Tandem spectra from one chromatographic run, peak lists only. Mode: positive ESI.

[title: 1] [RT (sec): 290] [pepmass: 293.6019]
mass/charge rel_int
130.967 1083
133.979 1119
137.057 1660
159.035 1083
164.046 1047
201.077 1335
222.111 1407
228.092 1155
229.094 1986
260.108 1119
282.093 10000
283.096 1986
285.094 1155
291.097 1841

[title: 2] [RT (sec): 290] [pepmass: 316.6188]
mass/charge rel_int
95.013 492
149.060 1803
150.064 547
175.043 539
191.051 515
206.078 461
215.082 836
216.094 554
260.101 773
273.088 1155
282.094 10000
283.099 999
291.095 586
294.105 1920

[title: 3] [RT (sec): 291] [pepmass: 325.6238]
mass/charge rel_int
105.034 3232
161.088 3738
239.075 10000
240.068 3435
262.168 3838
264.072 3333
265.076 3333
282.086 5557
284.083 3738
289.113 3738
293.087 3535
297.112 4343
300.123 3838
302.091 5352

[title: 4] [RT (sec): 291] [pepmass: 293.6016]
mass/charge rel_int
137.063 1102
164.060 1014
175.041 1392
184.056 1014
190.082 1246
201.123 928
203.063 1014
221.208 1102
253.080 1565
260.100 956
273.174 1044
281.066 1276
282.059 1130
282.094 10000

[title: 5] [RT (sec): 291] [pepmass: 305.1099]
mass/charge rel_int
81.032 1818
95.011 4148
195.071 1818
204.999 2216
230.047 2159
240.049 2671
253.092 2216
259.097 2671
265.024 2046
278.094 1932
282.095 10000
286.987 1932
292.109 1875
294.103 1989

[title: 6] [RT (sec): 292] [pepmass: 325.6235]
mass/charge rel_int
111.984 3557
115.978 3750
177.064 4231
221.139 3269
236.093 3655
242.055 3462
250.071 3462
255.062 4038
271.013 4519
271.098 3364
282.098 5000
297.114 10000
301.081 3845
302.083 3943

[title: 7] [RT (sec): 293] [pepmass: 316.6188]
mass/charge rel_int
95.012 651
95.049 977
149.062 2036
150.976 651
171.112 912
199.073 651
212.095 798
237.073 847
261.120 717
273.092 1400
282.093 10000
284.804 1238
294.105 1157
303.114 700

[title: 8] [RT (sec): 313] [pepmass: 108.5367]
mass/charge rel_int
76.724 1273
87.008 4568
90.946 936
95.512 861
96.009 1835
98.513 10000
100.794 524
106.518 974

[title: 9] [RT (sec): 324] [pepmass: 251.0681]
mass/charge rel_int
250.998 85
251.068 10000

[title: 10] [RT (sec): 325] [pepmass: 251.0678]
mass/charge rel_int
216.876 51
251.068 10000

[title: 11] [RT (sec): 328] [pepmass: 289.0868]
mass/charge rel_int
161.037 623
170.040 609
175.038 1064
187.038 891
229.086 3564
248.058 649
251.067 2087
257.065 2087
266.070 6382
267.072 785
269.077 728
275.075 10000
285.040 723
287.083 773

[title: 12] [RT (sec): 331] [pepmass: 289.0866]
mass/charge rel_int
175.039 906
187.039 611
211.076 1307
229.086 2986
230.088 681
248.064 1115
251.068 2133
257.064 3184
266.071 9741
267.072 1709
275.076 10000
276.076 573
285.046 1029
287.086 1222

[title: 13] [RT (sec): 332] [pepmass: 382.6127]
mass/charge rel_int
175.043 381
229.085 1639
251.077 326
257.063 1367
266.070 6367
275.076 2423
285.042 598
303.053 1354
304.059 485
362.096 1477
371.104 10000
372.103 657
373.109 412
380.111 2717

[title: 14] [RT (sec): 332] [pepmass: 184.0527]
mass/charge rel_int
97.969 1027
129.015 1129
142.049 1006
147.043 1294
152.032 2812
155.066 965
159.967 1006
161.037 10000
170.041 10000
171.079 945
172.969 780
173.045 924
179.046 4414
182.053 2505

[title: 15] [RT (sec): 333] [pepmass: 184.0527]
mass/charge rel_int
115.056 934
132.023 747
133.041 913
141.959 1307
142.976 747
143.026 851
152.027 1017
155.087 2428
159.969 1888
161.037 10000
170.042 6514
171.043 706
179.047 7056
182.053 1287

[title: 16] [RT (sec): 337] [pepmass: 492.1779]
mass/charge rel_int
211.051 497
229.087 810
240.906 540
251.066 3408
252.063 526
264.099 10000
265.100 2017
269.074 568
282.113 1932
422.139 540
428.819 497
489.226 2386
490.150 526
490.231 1918

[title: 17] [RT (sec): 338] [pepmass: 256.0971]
mass/charge rel_int
153.052 540
161.033 397
165.069 444
172.088 476
184.076 460
189.057 413
198.021 540
205.049 793
212.071 746
213.080 698
227.074 508
241.073 603
252.949 809
256.098 10000

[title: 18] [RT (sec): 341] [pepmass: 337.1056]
mass/charge rel_int
91.057 545
121.062 526
185.012 564
192.084 602
235.084 997
270.309 583
276.911 1015
294.915 715
307.011 790
312.939 545
324.993 602
326.916 564
328.158 602
337.106 10000

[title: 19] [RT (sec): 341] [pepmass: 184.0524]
mass/charge rel_int
97.970 2605
105.034 2812
106.035 2917
113.962 2551
133.022 1510
144.002 1615
153.054 1562
161.036 10000
162.006 1771
170.041 3542
177.979 2031
179.041 6772
179.984 2551
181.059 1562

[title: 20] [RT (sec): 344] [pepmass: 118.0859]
mass/charge rel_int
96.994 779
118.085 10000

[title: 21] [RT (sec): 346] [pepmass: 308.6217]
mass/charge rel_int
105.033 2927
195.076 2988
213.068 2683
228.094 3779
234.091 7529
240.103 5825
243.097 10000
252.104 4299
256.083 1981
265.093 2834
274.097 2134
275.079 2622
296.080 1981
305.087 3477

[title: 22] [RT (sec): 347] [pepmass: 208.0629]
mass/charge rel_int
84.954 897
128.952 784
143.995 616
147.022 672
153.074 728
167.038 645
176.042 2269
185.047 6230
194.052 10000
197.065 826
199.060 1582
200.050 952
206.060 728
208.063 5308

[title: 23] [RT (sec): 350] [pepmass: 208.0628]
mass/charge rel_int
84.961 1013
125.993 1013
143.086 928
156.020 844
160.074 781
176.035 759
183.079 1034
185.045 10000
194.050 8608
197.056 1898
199.180 1097
199.230 801
206.053 801
208.064 3735

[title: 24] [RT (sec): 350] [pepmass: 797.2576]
mass/charge rel_int
281.078 10000
282.083 1310
283.080 243
299.089 2808
300.091 400
322.106 247
416.122 434
425.130 143
536.159 295
536.667 142
537.172 129
539.168 2649
540.171 734
541.172 195

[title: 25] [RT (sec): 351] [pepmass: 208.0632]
mass/charge rel_int
125.986 1556
129.033 2515
143.995 1556
162.010 2634
167.075 1616
181.084 4910
184.114 1497
184.967 5327
185.046 10000
188.888 1616
194.015 1976
194.053 3772
199.168 1797
203.174 2156

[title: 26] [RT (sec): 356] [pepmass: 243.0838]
mass/charge rel_int
97.991 2893
131.972 1792
154.990 2452
175.039 10000
176.045 1132
184.052 1949
187.081 1163
199.046 1132
203.032 1604
217.090 1792
220.106 1761
227.069 8237
229.079 1415
232.080 1510

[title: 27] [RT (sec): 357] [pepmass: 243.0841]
mass/charge rel_int
85.059 2827
97.991 3232
116.994 2827
131.967 2627
133.071 3232
134.047 2827
175.039 9897
199.076 4443
213.057 2827
217.085 3132
227.069 8184
232.076 10000
238.936 2627
241.091 4849

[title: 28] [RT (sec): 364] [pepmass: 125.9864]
mass/charge rel_int
84.961 10000
102.975 1489
108.047 709
116.969 993
121.978 674

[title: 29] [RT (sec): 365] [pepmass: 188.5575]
mass/charge rel_int
103.051 2211
127.023 1730
128.051 1202
129.973 1250
131.050 10000
132.048 1346
152.953 1106
153.065 2644
176.050 2211
176.064 2115
181.065 1057
182.065 1202
186.050 1298
187.017 1346

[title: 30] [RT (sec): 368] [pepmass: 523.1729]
mass/charge rel_int
189.056 371
259.097 1312
260.099 2249
261.102 1733
262.104 1676
265.082 10000
266.086 1117
281.078 1907
296.081 435
299.088 413
305.088 217
333.067 204
353.115 572
401.118 227

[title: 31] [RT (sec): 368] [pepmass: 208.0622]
mass/charge rel_int
143.997 939
147.028 626
158.030 900
162.016 561
167.001 574
167.038 2935
175.022 691
176.043 10000
184.968 822
185.047 8931
194.052 5161
199.059 678
205.045 1265
208.061 2334

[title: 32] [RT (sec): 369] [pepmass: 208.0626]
mass/charge rel_int
84.957 900
143.995 622
158.034 982
167.037 3257
174.043 786
175.020 1080
176.041 9082
184.906 540
184.968 753
185.047 10000
187.038 556
194.052 2275
199.071 638
208.061 1752

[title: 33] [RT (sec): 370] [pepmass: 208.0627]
mass/charge rel_int
105.120 561
125.986 926
129.069 659
140.010 491
143.993 828
156.026 463
167.036 3745
176.042 10000
185.046 6396
185.206 463
185.227 463
194.047 2510
206.053 884
208.063 2720

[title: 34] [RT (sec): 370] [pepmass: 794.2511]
mass/charge rel_int
281.079 10000
282.083 1428
287.075 304
296.082 604
299.089 2322
300.092 246
407.115 297
416.122 1307
425.127 359
536.162 2441
536.663 1121
537.165 514
539.168 3618
540.174 965

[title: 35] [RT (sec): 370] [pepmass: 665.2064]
mass/charge rel_int
217.050 751
259.096 2351
278.068 931
287.076 2617
296.079 4727
305.079 887
333.063 1235
407.116 2878
416.121 7910
417.122 714
425.125 1707
536.161 10000
536.663 4771
537.159 1774

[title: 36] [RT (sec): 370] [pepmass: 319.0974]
mass/charge rel_int
176.042 867
205.047 917
241.086 881
243.064 1065
259.095 3772
278.063 2045
281.078 4331
287.077 5635
296.079 9678
297.080 917
299.087 1008
305.087 10000
306.090 1664
315.056 952

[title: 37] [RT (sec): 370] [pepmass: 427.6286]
mass/charge rel_int
189.057 581
205.047 605
259.092 1752
278.071 922
287.077 2357
296.082 4224
305.083 1140
333.058 1349
361.065 775
379.072 1768
407.119 1791
416.124 10000
417.138 783
425.125 2512

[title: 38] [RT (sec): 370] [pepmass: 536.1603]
mass/charge rel_int
259.098 1598
260.098 265
281.079 10000
282.083 1018
287.079 153
296.080 484
299.089 2766
300.092 312
305.083 122
322.104 182
416.130 222
425.122 163
536.168 170

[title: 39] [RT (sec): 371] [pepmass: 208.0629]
mass/charge rel_int
114.139 1039
125.987 779
143.999 2820
148.044 705
162.007 1169
167.040 2152
175.023 1094
176.042 10000
184.968 1169
185.046 4861
194.051 3247
197.054 872
199.058 2783
208.064 4749

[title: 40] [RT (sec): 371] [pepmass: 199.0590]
mass/charge rel_int
135.027 877
141.067 877
155.074 818
156.961 1287
156.983 1257
158.002 1813
163.033 1199
174.973 10000
176.015 1550
176.040 4941
176.969 1696
185.046 1228
188.060 1316
194.054 2808

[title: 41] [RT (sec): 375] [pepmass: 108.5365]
mass/charge rel_int
87.006 4131
92.049 1594
96.010 10000
105.019 2463

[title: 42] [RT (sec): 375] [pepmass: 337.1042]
mass/charge rel_int
109.098 906
137.096 1046
141.159 906
184.080 906
203.078 1046
224.095 1046
251.908 1080
259.094 975
276.904 1603
277.894 975
287.055 1185
293.183 906
304.960 1394
337.103 10000

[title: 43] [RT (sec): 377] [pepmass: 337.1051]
mass/charge rel_int
112.037 676
125.012 606
159.970 652
204.838 769
221.067 699
269.002 769
294.922 909
297.107 676
303.098 862
305.094 652
307.085 1376
310.071 933
335.263 629
337.105 10000

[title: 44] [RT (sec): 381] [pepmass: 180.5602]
mass/charge rel_int
95.063 644
95.974 429
123.046 1381
139.099 644
148.010 613
156.974 736
158.972 1135
160.048 675
168.929 675
169.055 2607
175.981 583
176.983 613
177.049 828
178.058 10000

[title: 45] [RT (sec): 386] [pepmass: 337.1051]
mass/charge rel_int
88.953 602
189.063 964
203.073 626
233.074 554
260.985 554
297.902 626
300.892 651
301.920 578
308.089 1783
312.926 1735
315.070 1012
329.920 578
335.039 747
337.104 10000

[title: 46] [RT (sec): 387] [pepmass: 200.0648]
mass/charge rel_int
90.949 2917
98.987 3958
153.098 4688
157.998 5312
159.038 3438
161.039 3438
163.049 3645
168.043 2917
176.014 5312
177.057 4480
186.055 5728
188.970 2917
196.067 3645
200.065 10000

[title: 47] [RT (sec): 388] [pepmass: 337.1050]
mass/charge rel_int
85.067 816
227.080 816
260.082 791
276.907 791
290.897 765
296.916 816
297.131 688
306.091 1199
308.905 714
310.066 1199
311.057 765
318.931 688
335.168 791
337.106 10000

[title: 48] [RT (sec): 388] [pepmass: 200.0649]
mass/charge rel_int
84.962 2585
106.993 3103
128.947 3879
141.069 2673
153.086 2585
155.088 3447
158.002 3879
160.030 2585
176.970 5430
177.024 2585
177.051 9741
181.064 2585
186.054 9912
200.068 10000

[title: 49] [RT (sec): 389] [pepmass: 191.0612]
mass/charge rel_int
107.974 1923
127.053 2000
128.057 2461
140.060 1923
145.016 2539
149.946 2000
152.033 2847
153.129 2615
171.090 2230
177.053 10000
179.045 2307
182.055 2000
186.053 6079
189.063 5615

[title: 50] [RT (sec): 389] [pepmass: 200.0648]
mass/charge rel_int
107.976 1956
140.065 1676
158.003 3799
158.962 2849
159.147 1899
168.049 4973
175.988 2515
177.060 1899
177.166 1732
183.081 1676
185.047 3911
189.059 1676
191.065 2571
200.066 10000

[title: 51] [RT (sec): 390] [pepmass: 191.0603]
mass/charge rel_int
110.974 2317
130.148 4634
140.028 3171
151.022 3538
154.966 3049
161.033 3171
177.055 9268
179.115 4023
180.233 3049
184.959 2683
186.052 10000
187.054 3538
189.062 4146

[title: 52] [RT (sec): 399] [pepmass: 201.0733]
mass/charge rel_int
83.043 726
135.023 952
141.057 1066
151.053 703
154.076 681
159.084 839
160.046 748
169.048 1134
175.037 748
178.058 10000
183.130 748
187.062 5444
189.092 1021
201.076 3809

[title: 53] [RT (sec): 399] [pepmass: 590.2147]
mass/charge rel_int
267.098 10000
268.102 2551
285.101 1160
319.064 682
324.120 3833
325.127 587
346.105 9004
347.112 2537
349.137 955
365.089 778
368.040 750
398.098 1214
416.103 1037
556.159 600

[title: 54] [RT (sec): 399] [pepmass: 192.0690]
mass/charge rel_int
143.084 631
151.038 593
160.047 746
164.982 478
169.053 593
169.202 631
178.057 10000
179.062 612
180.854 497
181.068 1109
187.064 3958
189.776 956
189.996 765
190.066 1682

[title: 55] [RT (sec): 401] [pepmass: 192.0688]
mass/charge rel_int
128.058 467
135.021 333
159.080 522
162.062 345
169.052 889
170.058 356
171.848 378
178.057 10000
178.225 367
179.060 555
180.055 645
187.064 4121
190.065 3777
192.067 1144

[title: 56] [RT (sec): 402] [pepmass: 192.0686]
mass/charge rel_int
88.972 1256
135.041 894
145.063 580
149.040 724
159.044 749
160.048 555
166.073 580
168.049 676
169.059 2416
178.036 724
178.057 10000
179.053 942
187.063 8887
190.071 1860

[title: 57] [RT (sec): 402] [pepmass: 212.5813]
mass/charge rel_int
84.964 2583
95.087 1196
139.032 1388
139.990 1244
144.000 1292
162.040 1722
167.034 1339
171.045 1483
173.106 1339
183.211 1339
187.061 1675
200.056 10000
201.071 2727
210.125 1339

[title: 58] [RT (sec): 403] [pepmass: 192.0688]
mass/charge rel_int
114.973 1864
115.060 3784
146.078 2034
149.012 1694
156.029 1808
157.872 2147
168.924 1469
178.060 10000
179.058 1299
181.061 3333
181.109 2034
187.064 8247
190.039 1356
190.070 6611

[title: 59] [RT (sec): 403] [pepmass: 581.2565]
mass/charge rel_int
187.097 201
227.126 217
283.127 176
335.271 196
336.706 170
337.101 1694
337.137 315
338.110 460
395.172 331
396.157 238
435.202 294
559.260 186
579.261 1292
581.258 10000

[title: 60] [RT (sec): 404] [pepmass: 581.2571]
mass/charge rel_int
266.151 421
310.052 375
314.984 352
321.081 352
336.140 352
337.108 1522
338.100 375
395.160 443
478.813 454
495.922 432
578.272 364
579.087 477
579.259 2546
581.256 10000

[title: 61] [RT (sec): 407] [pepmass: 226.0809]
mass/charge rel_int
116.972 2690
157.119 2275
159.045 3794
175.039 5864
186.070 2345
196.056 2483
201.079 2620
203.067 9243
212.070 10000
214.061 2620
214.768 4758
215.076 3103
221.074 2690
224.077 8896

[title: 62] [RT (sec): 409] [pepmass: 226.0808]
mass/charge rel_int
90.978 2268
111.989 2371
147.042 2732
155.085 2423
175.037 1855
181.127 2474
184.968 2886
187.037 2166
190.031 2527
203.063 10000
212.070 7114
213.055 3608
215.074 3608
224.079 2113

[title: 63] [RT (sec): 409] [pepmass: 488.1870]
mass/charge rel_int
283.093 443
322.106 597
324.847 411
332.119 1893
333.116 535
335.106 422
341.120 5142
350.125 2603
368.882 761
387.115 1019
405.123 432
428.853 494
464.863 411
488.187 10000

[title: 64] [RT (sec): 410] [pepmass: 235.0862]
mass/charge rel_int
149.038 1588
149.061 2177
173.081 1412
179.109 1705
203.003 1471
203.063 10000
210.939 1705
211.060 1588
211.957 1294
212.068 2588
213.084 2118
221.074 3765
224.078 1824
226.085 1530

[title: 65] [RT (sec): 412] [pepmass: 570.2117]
mass/charge rel_int
229.099 335
251.071 389
266.156 444
268.057 344
269.077 326
270.187 371
292.105 326
308.055 607
310.108 1512
311.108 996
336.294 335
338.104 1685
339.111 1078
570.212 10000

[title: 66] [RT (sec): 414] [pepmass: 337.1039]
mass/charge rel_int
83.086 484
138.142 751
159.125 534
172.047 484
191.035 518
250.139 551
286.930 551
294.903 684
298.348 534
317.934 701
324.195 501
335.129 3372
335.256 818
337.104 10000

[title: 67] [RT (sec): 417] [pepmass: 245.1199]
mass/charge rel_int
123.117 853
149.059 525
151.057 590
173.060 820
175.041 688
177.056 1509
179.078 1705
199.072 754
226.133 656
232.150 721
239.942 656
242.917 1279
243.293 557
245.120 10000

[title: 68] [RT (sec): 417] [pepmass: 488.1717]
mass/charge rel_int
189.054 373
244.061 5503
245.065 1216
272.056 10000
273.030 421
273.057 1326
274.070 385
364.865 281
368.894 275
442.077 287
458.158 318
467.301 312
470.154 660
488.170 7686

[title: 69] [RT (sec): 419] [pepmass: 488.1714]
mass/charge rel_int
216.061 594
229.037 829
243.063 525
244.062 7500
245.074 566
246.059 677
272.055 10000
273.063 1603
366.813 539
410.845 704
446.858 539
470.156 1119
472.166 539
488.171 8994

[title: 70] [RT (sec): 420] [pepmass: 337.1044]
mass/charge rel_int
187.041 258
196.116 345
220.928 271
229.088 271
238.926 369
261.883 406
266.900 357
282.815 443
290.890 295
294.962 271
324.167 345
331.188 357
335.122 1230
337.105 10000

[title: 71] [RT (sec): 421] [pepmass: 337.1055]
mass/charge rel_int
145.097 599
151.093 599
159.118 576
205.195 784
207.023 853
229.172 714
268.904 553
294.915 1705
306.175 622
308.766 576
312.922 1083
334.073 692
335.125 599
337.105 10000

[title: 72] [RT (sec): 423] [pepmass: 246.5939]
mass/charge rel_int
114.971 5930
140.979 3839
141.020 4304
166.028 4535
175.039 5930
184.041 3839
186.023 3956
189.056 10000
191.123 3489
193.038 5930
214.063 8952
215.040 3839
241.052 6630
244.089 6747

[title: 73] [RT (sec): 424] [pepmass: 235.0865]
mass/charge rel_int
147.040 1753
166.020 1266
174.014 1721
175.033 7563
183.994 1071
184.040 10000
193.047 2175
194.060 3635
203.063 5132
204.075 1721
212.064 1299
214.787 1299
226.084 3020
235.090 4092

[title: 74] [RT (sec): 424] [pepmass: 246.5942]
mass/charge rel_int
93.066 3303
140.918 3399
169.981 4566
175.032 3982
186.025 4175
189.051 8254
190.053 4855
193.038 4662
206.033 5728
213.057 3204
214.061 4662
234.022 3204
234.067 6605
241.048 10000

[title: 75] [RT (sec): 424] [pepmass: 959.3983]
mass/charge rel_int
257.078 176
335.126 10000
336.127 1757
337.131 230
353.138 2915
354.139 529
497.187 194
506.193 208
644.257 547
644.755 516
645.253 192
647.262 4075
648.264 1401
649.266 358

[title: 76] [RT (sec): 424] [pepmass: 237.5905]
mass/charge rel_int
128.062 618
166.034 835
175.035 10000
184.039 7397
185.041 889
186.030 857
187.040 737
193.045 2418
194.061 1649
203.065 4663
212.069 4023
215.073 1486
224.075 1009
235.087 3916

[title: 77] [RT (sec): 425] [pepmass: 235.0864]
mass/charge rel_int
147.035 1163
162.015 1561
166.029 1960
168.057 1594
175.033 3887
184.040 8569
193.045 2059
194.063 1561
203.063 10000
212.072 1993
224.081 1727
226.082 1727
230.948 1163
235.087 9302

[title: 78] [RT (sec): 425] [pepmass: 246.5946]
mass/charge rel_int
107.090 3137
168.051 2843
172.936 2843
175.035 7843
184.036 7549
189.050 5000
206.036 3137
213.049 3235
215.071 4902
222.913 2843
226.062 3039
231.944 3529
234.066 7647
241.053 10000

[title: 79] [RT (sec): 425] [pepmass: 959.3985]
mass/charge rel_int
335.126 10000
336.085 130
336.131 1699
337.138 148
353.056 120
353.134 2830
354.138 373
376.152 157
644.248 192
644.757 169
645.263 118
647.264 3765
648.263 1544
649.268 431

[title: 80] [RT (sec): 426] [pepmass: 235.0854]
mass/charge rel_int
147.027 1111
166.029 1904
167.086 1428
170.046 1143
175.032 4792
184.038 3713
185.198 1079
194.056 1682
203.065 10000
207.059 1523
212.072 4792
215.079 1079
226.079 3047
235.085 4983

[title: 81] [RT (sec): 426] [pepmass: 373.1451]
mass/charge rel_int
173.097 1461
188.974 1735
236.885 1553
245.972 1735
292.895 1370
294.069 3745
325.056 1644
334.859 1370
335.125 10000
341.205 1506
350.131 4429
353.143 6025
359.133 2238
361.666 1689

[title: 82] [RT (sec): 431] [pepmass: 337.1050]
mass/charge rel_int
158.931 853
219.057 1147
238.056 754
261.914 1115
264.967 820
282.076 984
284.095 1311
294.918 1509
308.904 1049
310.061 853
321.097 820
323.105 1606
323.373 1115
337.106 10000

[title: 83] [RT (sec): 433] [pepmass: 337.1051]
mass/charge rel_int
212.071 1069
235.891 687
284.086 1399
289.341 1145
292.102 789
294.906 738
295.193 636
306.107 738
310.107 1628
314.694 662
316.148 712
320.851 891
331.165 636
337.106 10000

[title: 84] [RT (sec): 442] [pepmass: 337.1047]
mass/charge rel_int
112.993 1603
147.116 2328
159.033 2175
195.053 2825
206.163 1718
211.150 1680
296.240 1718
306.129 1641
308.905 1641
314.182 2213
315.189 1985
323.189 2825
323.685 1908
337.105 10000

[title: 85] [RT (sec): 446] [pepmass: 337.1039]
mass/charge rel_int
124.993 1022
131.005 1150
171.121 1182
213.059 1022
213.099 1118
242.131 1342
247.044 1118
294.899 1214
303.687 1342
308.066 1214
308.906 1630
314.685 1470
335.259 2812
337.102 10000

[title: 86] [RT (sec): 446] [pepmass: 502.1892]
mass/charge rel_int
199.105 550
215.054 728
233.084 995
237.166 669
258.075 6567
259.080 1322
286.073 9331
287.072 1427
387.128 594
457.161 773
461.996 728
478.650 535
484.189 684
502.183 10000

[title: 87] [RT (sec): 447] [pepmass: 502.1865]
mass/charge rel_int
154.889 655
163.130 559
215.050 639
218.992 607
229.088 799
258.074 3003
286.066 3770
287.073 1406
329.889 703
343.370 559
412.103 559
457.155 671
458.170 1134
502.187 10000

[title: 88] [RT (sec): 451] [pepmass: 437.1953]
mass/charge rel_int
166.052 1388
180.082 1224
229.086 1306
263.105 2041
324.365 1266
337.276 1714
367.179 1306
376.266 1346
377.131 2367
395.147 1632
419.177 5347
420.187 1346
435.197 1428
437.200 10000

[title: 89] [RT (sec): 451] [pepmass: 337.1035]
mass/charge rel_int
95.048 1365
167.017 996
193.010 996
198.013 1144
205.086 959
219.173 1919
221.048 922
225.098 996
288.225 1033
303.176 1144
316.206 1624
319.172 1107
335.125 3579
337.101 10000

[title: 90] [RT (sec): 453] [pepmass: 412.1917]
mass/charge rel_int
131.052 554
168.081 699
169.090 641
173.097 685
184.113 10000
185.113 743
213.054 569
214.057 641
229.086 8281
230.035 569
230.089 1880
367.182 729
368.873 1064
397.203 699

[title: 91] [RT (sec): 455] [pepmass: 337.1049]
mass/charge rel_int
147.047 1177
161.133 1030
239.094 992
247.967 1213
270.030 956
273.164 1030
308.908 1434
312.924 1434
313.014 1177
313.993 1030
335.126 1765
335.211 1617
335.251 956
337.105 10000

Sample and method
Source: Citrus sinensis
MS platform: maXis 4G
Preparation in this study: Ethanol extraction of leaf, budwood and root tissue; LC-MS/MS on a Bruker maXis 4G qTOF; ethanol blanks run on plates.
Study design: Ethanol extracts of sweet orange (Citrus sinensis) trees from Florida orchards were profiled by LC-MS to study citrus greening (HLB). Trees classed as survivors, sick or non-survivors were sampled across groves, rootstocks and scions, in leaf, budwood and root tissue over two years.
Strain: Hamlin scion
Disease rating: 3
Material: Roots
Genotype: rootstock Swingle
Health: Sick
Setting: orchard grove
Extract: ethanol
Title: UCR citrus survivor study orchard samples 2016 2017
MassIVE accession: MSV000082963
